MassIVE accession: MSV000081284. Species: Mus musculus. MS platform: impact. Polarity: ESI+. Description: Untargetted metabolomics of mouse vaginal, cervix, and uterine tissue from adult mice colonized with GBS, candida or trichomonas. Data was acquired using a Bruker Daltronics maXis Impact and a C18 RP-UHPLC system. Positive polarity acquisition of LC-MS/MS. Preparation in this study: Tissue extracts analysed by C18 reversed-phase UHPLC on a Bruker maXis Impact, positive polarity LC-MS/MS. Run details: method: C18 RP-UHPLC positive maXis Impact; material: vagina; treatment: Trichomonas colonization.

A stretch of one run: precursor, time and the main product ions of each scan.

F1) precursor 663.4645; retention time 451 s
146.9830 <2>
184.0740 <29>
185.0752 <2>
283.2641 <2>
311.2982 <4>
477.3610 <2>
479.3331 <2>
603.3299 <1>
663.4657 <100>

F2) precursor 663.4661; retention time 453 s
104.1070 <1>
184.0739 <20>
185.0776 <2>
283.2669 <1>
311.2982 <4>
477.3565 <1>
663.4660 <100>

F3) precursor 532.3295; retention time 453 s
102.0887 <7>
311.2965 <100>
312.2969 <28>
408.3465 <7>
461.2626 <11>
478.3305 <14>
506.3627 <5>
532.3323 <37>

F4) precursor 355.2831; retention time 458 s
136.9302 <5>
172.9533 <8>
217.0780 <10>
229.0760 <9>
247.0868 <8>
285.1749 <6>
303.1863 <10>
317.1796 <12>
335.1902 <18>
355.2817 <100>

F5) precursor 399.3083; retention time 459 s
86.0987 <5>
125.0012 <2>
163.0157 <4>
175.0160 <2>
184.0745 <4>
313.2041 <3>
319.1939 <3>
331.2168 <5>
332.2183 <2>
337.2047 <12>
338.2074 <4>
339.2223 <7>
355.2275 <3>
357.2342 <5>
399.3076 <100>

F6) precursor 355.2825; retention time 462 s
184.0749 <7>
267.1658 <6>
285.1732 <13>
286.1813 <5>
303.1851 <44>
317.1842 <6>
335.1893 <9>
355.2830 <100>

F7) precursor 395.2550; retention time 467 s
124.9996 <30>
145.1018 <26>
180.9569 <38>
184.0730 <43>
313.1952 <27>
319.1937 <38>
331.2160 <76>
335.2908 <30>
337.2061 <100>

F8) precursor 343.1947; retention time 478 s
105.0319 <3>
171.0341 <4>
184.0383 <3>
189.0458 <4>
201.0409 <7>
229.0732 <6>
264.2693 <3>
281.1127 <4>
283.2689 <6>
343.1970 <100>

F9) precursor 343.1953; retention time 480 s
93.0724 <4>
133.1039 <4>
141.0226 <5>
184.0728 <4>
189.0425 <4>
202.0546 <4>
211.0669 <6>
229.0731 <5>
241.0752 <5>
319.2001 <7>
321.2290 <6>
337.2057 <30>
343.1942 <100>

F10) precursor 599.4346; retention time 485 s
319.1959 <17>
337.2058 <100>
338.2090 <19>
355.2162 <15>

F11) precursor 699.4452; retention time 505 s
184.0741 <100>
699.4441 <46>

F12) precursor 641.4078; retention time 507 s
255.2324 <25>
256.2348 <5>
283.2638 <100>
284.2665 <18>
311.2948 <26>
312.2994 <7>
371.2652 <4>
639.3903 <18>
641.4080 <83>

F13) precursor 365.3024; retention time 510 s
321.2084 <16>
339.2234 <100>
340.2266 <14>
357.2307 <33>
358.2423 <13>

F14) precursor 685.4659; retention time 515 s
184.0752 <6>
283.2623 <9>
284.2661 <3>
297.2786 <16>
298.2822 <4>
311.2969 <24>
312.2978 <8>
333.2024 <4>
335.2163 <2>
351.2163 <2>
353.2299 <4>
391.2528 <2>
409.2573 <4>
682.4434 <2>
682.6270 <11>
683.4295 <7>
683.6347 <7>
685.4653 <100>

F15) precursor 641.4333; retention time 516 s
255.2332 <31>
256.2348 <5>
283.2636 <100>
284.2684 <16>
311.2951 <30>
312.2977 <8>
641.4352 <77>

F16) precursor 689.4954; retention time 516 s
184.0733 <15>
309.2760 <2>
332.2920 <2>
353.2283 <4>
381.2910 <2>
409.2569 <3>
686.4106 <5>
686.4645 <34>
687.4783 <23>
689.4958 <100>

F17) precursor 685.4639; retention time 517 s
184.0721 <6>
283.2607 <8>
284.2695 <2>
297.2803 <20>
298.2808 <4>
311.2964 <23>
312.2989 <6>
317.2077 <2>
333.2044 <6>
334.2075 <2>
335.2188 <3>
353.2248 <4>
389.2324 <2>
409.2527 <2>
682.6353 <13>
683.4464 <9>
683.6357 <11>
685.4651 <100>

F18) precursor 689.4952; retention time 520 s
184.0742 <21>
309.2784 <9>
311.2942 <9>
409.2571 <4>
686.4680 <46>
687.4008 <4>
687.4784 <39>
689.4942 <100>

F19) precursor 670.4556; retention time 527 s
283.2644 <100>
284.2660 <21>
311.2955 <98>
312.2986 <18>
668.6198 <43>
670.4572 <88>

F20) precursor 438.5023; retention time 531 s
86.0968 <4>
163.0147 <7>
367.1984 <4>
371.2275 <4>
438.5051 <100>

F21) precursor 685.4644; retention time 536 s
184.0726 <5>
283.2668 <15>
284.2693 <3>
297.2799 <36>
298.2845 <7>
311.2958 <47>
312.2957 <12>
313.3080 <2>
319.2251 <7>
320.2321 <2>
325.3132 <2>
333.2095 <5>
339.2827 <3>
347.1825 <2>
375.2565 <3>
389.2343 <3>
682.4318 <2>
682.6331 <23>
683.4490 <32>
683.6367 <17>
685.4658 <100>

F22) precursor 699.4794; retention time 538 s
184.0739 <18>
226.9558 <2>
311.2957 <22>
312.2981 <12>
339.2896 <3>
365.2316 <2>
664.4401 <6>
664.9391 <7>
665.4336 <2>
696.4583 <2>
696.5825 <2>
696.6511 <6>
697.4606 <5>
697.6538 <4>
699.4787 <100>

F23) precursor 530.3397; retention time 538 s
329.2479 <3>
527.3953 <9>
528.2687 <4>
528.3239 <21>
528.3837 <3>
530.3371 <100>

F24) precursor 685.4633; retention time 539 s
117.0916 <1>
184.0738 <2>
227.1304 <1>
283.2636 <4>
284.2672 <1>
297.2812 <10>
298.2823 <2>
311.2959 <15>
312.2983 <3>
313.2006 <1>
319.2257 <7>
320.2293 <1>
325.3127 <1>
333.2056 <2>
339.2906 <3>
347.1848 <3>
353.2266 <1>
375.2458 <3>
376.2558 <1>
389.2310 <3>
390.2339 <1>
391.2388 <1>
403.2074 <1>
559.3608 <1>
665.4373 <1>
682.4128 <1>
682.6321 <7>
683.4498 <24>
683.6444 <4>
685.4650 <100>

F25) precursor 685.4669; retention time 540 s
184.0738 <2>
227.1353 <1>
229.1438 <1>
283.2642 <9>
284.2615 <2>
297.2797 <15>
298.2806 <4>
311.2952 <20>
312.2976 <4>
319.2259 <6>
333.2096 <3>
339.2874 <3>
347.1807 <2>
349.1986 <2>
375.2525 <4>
389.2316 <3>
390.2338 <2>
403.2029 <1>
447.2926 <2>
682.6358 <9>
683.4500 <29>
683.6357 <5>
683.7793 <2>
685.4641 <100>

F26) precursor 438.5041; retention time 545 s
184.0749 <3>
214.2524 <2>
438.5051 <100>

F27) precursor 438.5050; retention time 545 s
184.0730 <2>
214.2545 <3>
300.8854 <2>
438.5041 <100>

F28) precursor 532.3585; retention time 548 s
529.4140 <8>
530.3397 <31>
532.3586 <100>

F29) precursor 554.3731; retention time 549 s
551.3898 <5>
551.6342 <12>
554.3725 <100>

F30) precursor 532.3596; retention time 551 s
195.1019 <5>
339.2974 <5>
530.3373 <8>
532.3549 <100>

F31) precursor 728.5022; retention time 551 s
125.0023 <2>
146.9818 <7>
184.0735 <43>
339.2921 <2>
341.3063 <5>
361.2745 <2>
523.4706 <4>
542.4907 <3>
544.5178 <3>
545.4525 <3>
585.4912 <3>
586.5042 <2>
666.4998 <2>
668.4971 <2>
669.4470 <6>
725.4497 <3>
725.8366 <2>
726.1813 <3>
726.4462 <3>
726.4904 <2>
728.5004 <100>

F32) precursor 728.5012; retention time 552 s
146.9829 <6>
184.0740 <41>
337.1037 <2>
337.2700 <2>
339.2881 <2>
341.3088 <2>
361.2680 <2>
523.4658 <3>
542.4824 <2>
544.4940 <2>
545.4509 <4>
546.4599 <2>
585.4937 <4>
589.4818 <2>
666.4799 <3>
668.5054 <2>
669.4489 <4>
670.4503 <2>
685.4371 <2>
725.4502 <4>
725.4893 <3>
726.1675 <2>
726.4849 <4>
728.4986 <100>

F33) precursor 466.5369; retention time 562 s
129.9895 <4>
466.5350 <100>

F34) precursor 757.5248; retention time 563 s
146.9824 <12>
184.0742 <100>
185.0775 <5>
573.4846 <4>
697.4781 <5>
757.5229 <17>

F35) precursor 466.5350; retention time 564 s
425.3408 <6>
466.5358 <100>

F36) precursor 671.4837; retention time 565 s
283.2641 <96>
284.2681 <24>
311.2952 <100>
312.2988 <23>
335.2210 <11>
668.4554 <4>
668.6202 <46>
668.7733 <15>
669.1121 <14>
669.4624 <24>
669.6200 <28>
669.7821 <8>
671.4850 <98>

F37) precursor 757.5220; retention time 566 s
146.9824 <12>
184.0740 <100>
185.0768 <4>
573.4843 <4>
697.4761 <5>
757.5213 <16>

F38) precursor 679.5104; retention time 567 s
184.0754 <6>
283.2610 <10>
284.2654 <3>
297.2794 <31>
298.2827 <3>
311.2959 <37>
312.3059 <4>
367.2471 <8>
368.2510 <2>
370.3351 <2>
398.3618 <3>
423.2695 <5>
654.4294 <6>
654.7676 <3>
655.0948 <2>
676.4446 <3>
676.5802 <9>
677.3592 <2>
677.4579 <23>
677.5914 <6>
679.5134 <100>

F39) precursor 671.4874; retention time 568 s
283.2636 <58>
284.2683 <14>
311.2961 <57>
312.2994 <15>
313.3040 <3>
335.2196 <12>
336.2246 <3>
391.2450 <4>
668.4552 <5>
668.6183 <26>
668.7775 <8>
669.1080 <8>
669.4550 <13>
669.6223 <14>
669.7812 <4>
671.4865 <100>

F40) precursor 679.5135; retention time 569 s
184.0732 <8>
185.0779 <3>
283.2642 <20>
297.2801 <40>
298.2838 <6>
311.2968 <53>
312.2970 <9>
367.2459 <6>
423.2713 <7>
505.3486 <3>
654.1113 <3>
654.4354 <4>
676.5782 <9>
677.4012 <3>
677.4547 <23>
677.5888 <5>
679.5131 <100>
